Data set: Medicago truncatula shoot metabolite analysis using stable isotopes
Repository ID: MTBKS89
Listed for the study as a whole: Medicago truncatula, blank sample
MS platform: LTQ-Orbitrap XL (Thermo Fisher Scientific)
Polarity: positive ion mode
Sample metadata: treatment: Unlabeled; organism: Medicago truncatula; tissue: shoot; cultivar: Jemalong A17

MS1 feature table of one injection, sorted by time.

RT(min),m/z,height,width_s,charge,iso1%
18.31,196.061,3.7e5,9,-,-
18.31,426.101,3.2e5,9,1,16
18.31,404.119,2.5e5,9,-,-
18.31,358.114,2.1e5,9,1,18
18.31,386.109,1.8e5,9,-,-
18.31,316.212,1.6e5,11,1,15
18.31,410.203,1.3e5,11,-,-
18.31,380.096,1.2e5,9,-,-
18.31,403.197,1.2e5,9,-,-
18.34,400.182,5.0e5,13,1,17
18.34,428.213,3.2e5,9,-,-
18.34,405.137,2.4e5,9,-,-
18.34,323.088,1.6e5,13,-,-
18.38,242.066,4.9e5,11,1,10
18.38,368.228,3.0e5,11,1,17
18.38,349.186,2.1e5,8,-,-
18.38,373.184,1.9e5,13,-,-
18.38,153.128,1.6e5,13,-,-
18.38,363.156,1.5e5,8,-,-
18.38,351.202,1.3e5,15,1,18
18.38,396.260,1.3e5,13,1,21
18.38,371.168,1.3e5,8,-,-
18.41,195.088,5.6e5,998,-,-
18.41,331.100,5.6e5,8,1,10
18.41,554.218,2.5e5,8,1,20
18.41,102.034,2.3e5,91,-,-
18.41,194.550,2.0e5,8,-,-
18.41,354.176,1.7e5,10,-,-
18.41,231.050,1.4e5,15,-,-
18.41,365.181,1.2e5,17,1,17
18.45,342.213,1.2e5,10,1,17
18.48,421.159,2.0e5,10,1,19
18.48,379.151,1.8e5,8,1,20
18.48,444.235,1.4e5,8,-,-
18.48,392.119,1.3e5,10,-,-
18.51,214.108,6.4e5,11,1,10
18.51,455.117,5.6e5,10,1,22
18.51,127.039,2.0e5,10,-,-
18.51,259.166,1.6e5,8,-,-
18.51,265.155,1.3e5,11,-,-
18.55,382.208,3.4e5,19,1,18
18.55,347.132,3.1e5,9,-,-
18.55,325.150,2.9e5,9,1,10
18.55,163.097,2.3e5,9,-,-
18.55,370.208,2.1e5,9,1,13
18.55,387.163,1.7e5,19,1,14
18.55,353.135,1.6e5,11,-,-
18.55,410.239,1.6e5,9,1,21
18.59,695.884,5.0e5,11,2,77
18.59,482.160,3.5e5,9,-,-
18.63,367.160,4.4e5,11,1,17
18.63,713.268,3.8e5,9,1,35
18.63,234.134,3.6e5,9,-,-
18.63,406.244,3.0e5,9,-,-
18.63,175.148,2.5e5,9,-,-
18.63,546.209,2.4e5,9,1,27
18.63,411.200,1.7e5,9,-,-
18.63,353.196,1.4e5,9,-,-
18.67,403.197,7.5e5,9,1,21
18.67,398.203,4.8e5,17,1,15
18.67,370.171,2.9e5,11,1,18
18.67,353.145,2.0e5,9,-,-
18.67,335.134,1.7e5,9,-,-
18.67,375.127,1.4e5,9,-,-
18.67,516.199,1.2e5,9,1,34
18.70,307.177,4.0e5,11,1,15
18.73,345.116,8.3e5,8,1,13
18.73,368.192,6.0e5,11,1,15
18.73,249.061,5.6e5,11,1,11
18.73,427.172,3.2e5,8,1,18
18.73,662.288,1.9e5,8,-,-
18.73,305.124,1.6e5,11,-,-
18.73,407.087,1.5e5,11,-,-
18.73,323.134,1.5e5,8,-,-
18.73,222.071,1.5e5,8,-,-
18.76,384.187,3.2e5,10,1,18
18.76,565.263,1.8e5,8,-,-
18.76,349.150,1.3e5,13,-,-
18.80,382.171,1.6e5,12,1,19
18.84,369.166,5.5e5,8,-,-
18.84,305.077,2.5e5,8,1,13
18.84,227.176,1.8e5,10,-,-
18.84,272.234,1.8e5,10,-,-
18.87,340.197,7.7e5,8,1,14
18.87,187.560,3.0e5,10,2,14
18.87,379.092,2.8e5,8,1,14
18.87,163.060,2.1e5,10,-,-
18.90,382.208,4.7e5,8,1,16
18.90,457.113,1.9e5,12,1,19
18.90,365.181,1.8e5,8,-,-
18.90,359.134,1.7e5,8,-,-
18.90,699.289,1.3e5,10,1,40
18.94,470.224,6.0e5,8,1,21
18.94,167.013,3.8e5,89,-,-
18.94,125.986,3.1e5,89,-,-
18.94,427.158,2.4e5,10,1,19
18.94,453.197,1.9e5,10,-,-
18.94,475.179,1.4e5,10,-,-
18.94,440.149,1.3e5,14,1,22
18.97,390.140,2.6e5,10,-,-
18.97,331.129,2.3e5,10,-,-
18.97,595.188,1.3e5,10,-,-
18.97,492.172,1.3e5,8,1,21
18.97,376.161,1.2e5,10,-,-
19.00,399.166,6.3e5,8,1,19
19.00,439.158,5.2e5,8,1,21
19.00,299.077,3.7e5,8,-,-
19.00,364.124,2.9e5,9,-,-
19.00,462.234,2.5e5,9,1,17
19.00,425.203,2.2e5,9,1,22
19.00,365.145,1.6e5,8,-,-
19.00,565.263,1.5e5,8,-,-
19.00,237.113,1.5e5,8,-,-
19.00,654.298,1.2e5,8,1,30
19.00,437.145,1.2e5,8,1,30
19.04,427.195,4.6e5,7,1,22
19.04,530.214,4.4e5,9,1,29
19.04,450.271,4.2e5,7,1,22
19.04,191.143,2.5e5,7,-,-
19.04,510.255,1.6e5,7,-,-
19.04,387.202,1.6e5,7,-,-
19.04,395.146,1.2e5,13,-,-
19.04,332.134,1.2e5,7,-,-
19.07,370.171,4.5e5,10,1,14
19.07,295.166,2.2e5,9,-,-
19.07,398.203,1.5e5,12,1,18
19.07,279.138,1.3e5,7,-,-
19.07,335.134,1.2e5,9,-,-
19.09,471.082,3.8e5,13,1,21
19.09,372.260,2.7e5,8,1,16
19.09,368.156,1.5e5,17,-,-
19.09,344.229,1.5e5,8,-,-
19.12,236.045,5.7e5,10,2,17
19.12,466.165,2.9e5,8,1,27
19.12,331.151,2.3e5,8,-,-
19.12,452.108,2.3e5,8,2,41
19.12,903.209,2.0e5,8,1,29
19.12,309.191,1.6e5,10,-,-
19.12,354.249,1.5e5,8,-,-
19.12,668.173,1.5e5,8,2,51
19.14,777.244,5.0e5,8,1,39
19.14,397.108,4.3e5,9,2,36
19.14,793.209,4.2e5,9,1,38
19.14,800.320,3.7e5,8,1,37
19.14,506.224,2.9e5,9,1,21
19.14,558.172,2.7e5,8,2,44
19.14,471.091,2.4e5,9,1,20
19.14,450.162,2.4e5,6,-,-
19.14,774.236,2.2e5,6,2,72
19.14,108.284,2.1e5,9,-,-
19.14,1204.417,2.0e5,6,1,72
19.14,1094.416,1.7e5,6,-,-
19.14,613.172,1.7e5,8,2,63
19.14,829.236,1.5e5,6,2,75
19.14,935.300,1.4e5,6,-,-
19.14,719.236,1.3e5,6,-,-
19.14,799.226,1.3e5,11,1,45
19.14,307.103,1.3e5,8,-,-
19.14,898.293,1.2e5,6,-,-
19.17,690.320,5.8e5,8,1,29
19.17,367.161,5.5e5,8,1,16
19.17,231.050,3.8e5,8,1,9
19.17,683.208,2.6e5,10,1,24
19.17,201.558,2.3e5,11,-,-
19.17,305.124,1.6e5,8,-,-
19.17,361.090,1.5e5,10,-,-
19.17,497.115,1.4e5,8,-,-
19.17,1005.336,1.3e5,8,1,41
19.20,460.240,4.9e5,7,1,20
19.20,546.209,3.4e5,9,1,29
19.20,888.373,2.8e5,7,1,37
19.20,407.087,2.0e5,13,1,17
19.20,326.218,2.0e5,10,-,-
19.20,361.081,1.8e5,13,1,11
19.20,384.187,1.4e5,8,-,-
19.20,666.262,1.4e5,7,1,28
19.20,488.271,1.3e5,9,-,-
19.20,689.226,1.2e5,8,-,-
19.22,155.155,7.1e5,9,1,7
19.22,456.245,6.2e5,7,1,21
19.22,372.166,2.4e5,9,1,16
19.22,778.372,2.0e5,7,-,-
19.22,367.098,1.3e5,9,-,-
19.25,367.151,6.1e5,10,-,-
19.25,461.200,4.8e5,9,1,25
19.25,216.087,4.4e5,5,1,13
19.25,312.166,2.0e5,9,-,-
19.25,412.209,1.6e5,10,1,21
19.25,335.124,1.4e5,10,-,-
19.29,102.128,1.9e5,31,-,-
19.32,406.208,6.0e5,10,1,19
19.32,167.013,4.4e5,67,-,-
19.32,412.218,2.8e5,10,1,19
19.32,434.239,2.4e5,10,-,-
19.32,411.163,2.0e5,10,-,-
19.32,209.118,2.0e5,10,-,-
19.32,1079.101,1.8e5,10,3,164
19.32,398.203,1.2e5,19,1,18
19.36,370.171,2.3e5,10,1,14
19.36,420.187,1.7e5,10,-,-
